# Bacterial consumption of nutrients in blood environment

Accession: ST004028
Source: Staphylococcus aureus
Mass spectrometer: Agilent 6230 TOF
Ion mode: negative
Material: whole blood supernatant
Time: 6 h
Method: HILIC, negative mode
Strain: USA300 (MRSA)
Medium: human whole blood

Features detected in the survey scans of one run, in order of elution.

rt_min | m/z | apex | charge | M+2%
20.22 | 190.934 | 7.1e3 | - | -
20.22 | 396.902 | 6.4e3 | - | -
20.22 | 342.995 | 6.3e3 | - | -
20.23 | 460.867 | 7.6e3 | - | -
20.25 | 436.878 | 7.7e3 | - | -
20.25 | 360.886 | 7.2e3 | - | -
20.25 | 336.919 | 6.2e3 | - | -
20.25 | 582.842 | 6.1e3 | - | -
20.25 | 528.843 | 6.1e3 | - | -
20.28 | 498.840 | 6.3e3 | - | -
20.28 | 518.826 | 5.9e3 | - | -
20.30 | 258.921 | 8.7e3 | - | -
20.32 | 1035.794 | 1.3e4 | - | -
20.32 | 462.849 | 6.9e3 | - | -
20.32 | 326.906 | 6.2e3 | - | -
20.33 | 294.894 | 7.3e3 | - | -
20.35 | 155.005 | 3.2e4 | - | -
20.35 | 175.965 | 7.9e3 | - | -
20.35 | 395.917 | 7.1e3 | - | -
20.37 | 656.881 | 9.4e3 | - | -
20.37 | 221.956 | 7.6e3 | - | -
20.37 | 206.959 | 7.1e3 | - | -
20.37 | 505.881 | 6.1e3 | - | -
20.38 | 1038.004 | 1.0e4 | - | -
20.38 | 532.836 | 6.5e3 | - | -
20.40 | 470.866 | 6.0e3 | - | -
20.42 | 452.855 | 6.9e3 | - | -
20.42 | 496.838 | 6.1e3 | - | -
20.43 | 362.881 | 1.5e4 | - | -
20.43 | 474.874 | 6.7e3 | - | -
20.43 | 190.932 | 6.1e3 | - | -
20.45 | 432.869 | 7.9e3 | - | -
20.47 | 196.950 | 1.1e4 | - | -
20.47 | 566.857 | 8.8e3 | - | -
20.47 | 398.904 | 7.8e3 | - | -
20.47 | 258.924 | 7.2e3 | - | -
20.47 | 489.885 | 6.3e3 | - | -
20.47 | 420.860 | 6.0e3 | - | -
20.48 | 500.853 | 6.4e3 | - | -
20.48 | 482.861 | 6.1e3 | - | -
20.50 | 444.885 | 7.2e3 | - | -
20.52 | 90.134 | 1.6e4 | - | -
20.52 | 318.930 | 6.3e3 | - | -
20.53 | 212.959 | 1.3e4 | - | -
20.55 | 362.934 | 8.7e3 | - | -
20.55 | 312.904 | 7.3e3 | - | -
20.57 | 498.838 | 7.0e3 | - | -
20.57 | 195.936 | 6.8e3 | - | -
20.58 | 530.828 | 7.0e3 | - | -
20.60 | 351.928 | 7.5e3 | - | -
20.60 | 252.932 | 6.0e3 | - | -
20.62 | 258.921 | 9.0e3 | - | -
20.63 | 342.989 | 7.1e3 | - | -
20.65 | 484.872 | 7.0e3 | - | -
20.67 | 352.914 | 7.1e3 | - | -
20.67 | 462.853 | 6.3e3 | - | -
20.67 | 508.853 | 5.9e3 | - | -
20.68 | 444.888 | 8.0e3 | - | -
20.68 | 289.938 | 7.9e3 | - | -
20.70 | 262.929 | 1.0e4 | - | -
20.70 | 276.927 | 7.3e3 | - | -
20.72 | 362.887 | 1.5e4 | - | -
20.72 | 524.829 | 6.6e3 | - | -
20.73 | 522.837 | 7.2e3 | - | -
20.75 | 209.954 | 1.8e4 | - | -
20.75 | 284.943 | 8.6e3 | - | -
20.75 | 190.935 | 5.9e3 | - | -
20.77 | 346.911 | 1.1e4 | - | -
20.77 | 312.906 | 8.2e3 | - | -
20.78 | 356.914 | 1.0e4 | - | -
20.80 | 466.877 | 7.4e3 | - | -
20.80 | 206.960 | 6.7e3 | - | -
20.80 | 476.858 | 6.1e3 | - | -
20.82 | 128.976 | 1.4e4 | - | -
20.82 | 1021.630 | 1.2e4 | - | -
20.82 | 294.892 | 7.7e3 | - | -
20.82 | 294.947 | 7.6e3 | - | -
20.83 | 211.958 | 1.0e4 | - | -
20.83 | 440.884 | 7.9e3 | - | -
20.83 | 446.882 | 7.3e3 | - | -
20.83 | 498.841 | 6.0e3 | - | -
20.85 | 90.136 | 1.6e4 | - | -
20.85 | 111.862 | 1.2e4 | - | -
20.85 | 281.005 | 8.8e3 | - | -
20.85 | 454.861 | 6.9e3 | - | -
20.87 | 354.923 | 8.9e3 | - | -
20.87 | 352.912 | 8.4e3 | - | -
20.87 | 528.843 | 6.5e3 | - | -
20.87 | 456.873 | 6.3e3 | - | -
20.88 | 462.845 | 6.6e3 | - | -
20.90 | 90.133 | 1.6e4 | - | -
20.92 | 362.881 | 1.5e4 | - | -
20.92 | 283.002 | 7.0e3 | - | -
20.92 | 354.919 | 6.9e3 | - | -
20.92 | 490.868 | 6.3e3 | - | -
20.93 | 460.868 | 7.6e3 | - | -
20.93 | 216.021 | 6.2e3 | - | -
20.95 | 374.908 | 6.9e3 | - | -
20.95 | 236.948 | 6.5e3 | - | -
20.97 | 276.924 | 7.4e3 | - | -
20.97 | 252.935 | 6.2e3 | - | -
20.98 | 466.869 | 8.1e3 | - | -
20.98 | 1038.008 | 8.1e3 | - | -
20.98 | 396.906 | 5.9e3 | - | -
21.00 | 294.947 | 7.6e3 | - | -
21.00 | 489.887 | 6.8e3 | - | -
21.00 | 484.876 | 6.7e3 | - | -
21.02 | 281.005 | 8.8e3 | - | -
21.02 | 454.854 | 6.6e3 | - | -
21.03 | 209.956 | 1.8e4 | - | -
21.05 | 236.943 | 6.1e3 | - | -
21.07 | 362.931 | 8.6e3 | - | -
21.07 | 360.886 | 6.7e3 | - | -
21.07 | 446.877 | 6.1e3 | - | -
21.08 | 90.129 | 1.5e4 | - | -
21.08 | 354.928 | 7.8e3 | - | -
21.08 | 436.877 | 7.8e3 | - | -
21.08 | 294.894 | 7.6e3 | - | -
21.08 | 524.826 | 6.3e3 | - | -
21.10 | 534.845 | 6.3e3 | - | -
21.12 | 362.887 | 1.4e4 | - | -
21.13 | 452.859 | 7.0e3 | - | -
21.15 | 505.878 | 6.2e3 | - | -
21.15 | 396.905 | 6.1e3 | - | -
21.18 | 462.850 | 6.7e3 | - | -
21.20 | 128.974 | 1.4e4 | - | -
21.20 | 346.908 | 1.0e4 | - | -
21.20 | 436.882 | 7.6e3 | - | -
21.20 | 116.955 | 6.7e3 | - | -
21.20 | 424.888 | 6.6e3 | - | -
21.20 | 195.939 | 6.4e3 | - | -
21.20 | 454.859 | 6.2e3 | - | -
21.20 | 530.831 | 6.1e3 | - | -
21.22 | 258.922 | 8.1e3 | - | -
21.22 | 470.868 | 6.6e3 | - | -
21.23 | 281.005 | 8.8e3 | - | -
21.23 | 544.831 | 6.2e3 | - | -
21.25 | 500.855 | 6.9e3 | - | -
21.25 | 318.931 | 6.7e3 | - | -
21.26 | 414.887 | 9.9e3 | - | -
21.26 | 564.823 | 6.4e3 | - | -
21.28 | 490.873 | 7.9e3 | - | -
21.28 | 544.839 | 6.2e3 | - | -
21.30 | 1035.804 | 7.4e3 | - | -
21.30 | 338.901 | 6.4e3 | - | -
21.31 | 550.862 | 9.3e3 | - | -
21.31 | 466.875 | 7.7e3 | - | -
21.31 | 284.947 | 7.4e3 | - | -
21.33 | 1021.622 | 1.2e4 | - | -
21.33 | 352.916 | 7.6e3 | - | -
21.35 | 211.959 | 9.8e3 | - | -
21.35 | 306.922 | 9.4e3 | - | -
21.35 | 221.955 | 6.0e3 | - | -
21.36 | 209.958 | 1.8e4 | - | -
21.36 | 236.946 | 7.3e3 | - | -
21.36 | 456.869 | 6.6e3 | - | -
21.36 | 116.952 | 6.4e3 | - | -
21.36 | 528.835 | 6.3e3 | - | -
21.36 | 206.961 | 6.1e3 | - | -
21.38 | 90.133 | 1.6e4 | - | -
21.38 | 566.861 | 9.0e3 | - | -
21.38 | 312.906 | 8.1e3 | - | -
21.40 | 354.922 | 9.7e3 | - | -
21.40 | 322.922 | 7.9e3 | - | -
21.40 | 318.932 | 6.9e3 | - | -
21.41 | 462.851 | 6.6e3 | - | -
21.43 | 508.850 | 6.1e3 | - | -
21.45 | 290.935 | 1.2e4 | - | -
21.46 | 175.965 | 8.6e3 | - | -
21.48 | 231.955 | 6.7e3 | - | -
21.48 | 474.872 | 6.4e3 | - | -
21.50 | 212.959 | 1.4e4 | - | -
21.50 | 159.060 | 5.9e3 | - | -
21.51 | 111.861 | 1.2e4 | - | -
21.51 | 1038.008 | 8.8e3 | - | -
21.53 | 424.892 | 6.5e3 | - | -
21.55 | 444.891 | 8.8e3 | - | -
21.55 | 486.862 | 6.1e3 | - | -
21.56 | 252.935 | 6.8e3 | - | -
21.60 | 90.127 | 1.5e4 | - | -
21.60 | 306.922 | 8.8e3 | - | -
21.60 | 374.908 | 7.0e3 | - | -
21.60 | 464.847 | 6.9e3 | - | -
21.60 | 544.836 | 6.2e3 | - | -
21.63 | 209.955 | 1.8e4 | - | -
21.63 | 221.958 | 6.6e3 | - | -
21.63 | 484.873 | 6.5e3 | - | -
21.63 | 351.926 | 6.3e3 | - | -
21.63 | 530.826 | 6.3e3 | - | -
21.65 | 155.005 | 3.1e4 | - | -
21.65 | 362.881 | 1.5e4 | 1 | -
21.65 | 376.909 | 1.1e4 | - | -
21.65 | 352.915 | 8.2e3 | - | -
21.65 | 335.928 | 6.2e3 | - | -
21.66 | 281.006 | 9.0e3 | - | -
21.68 | 289.942 | 9.1e3 | - | -
21.68 | 486.868 | 8.0e3 | - | -
21.68 | 306.925 | 7.5e3 | - | -
21.68 | 448.862 | 6.2e3 | - | -
21.70 | 294.896 | 8.0e3 | - | -
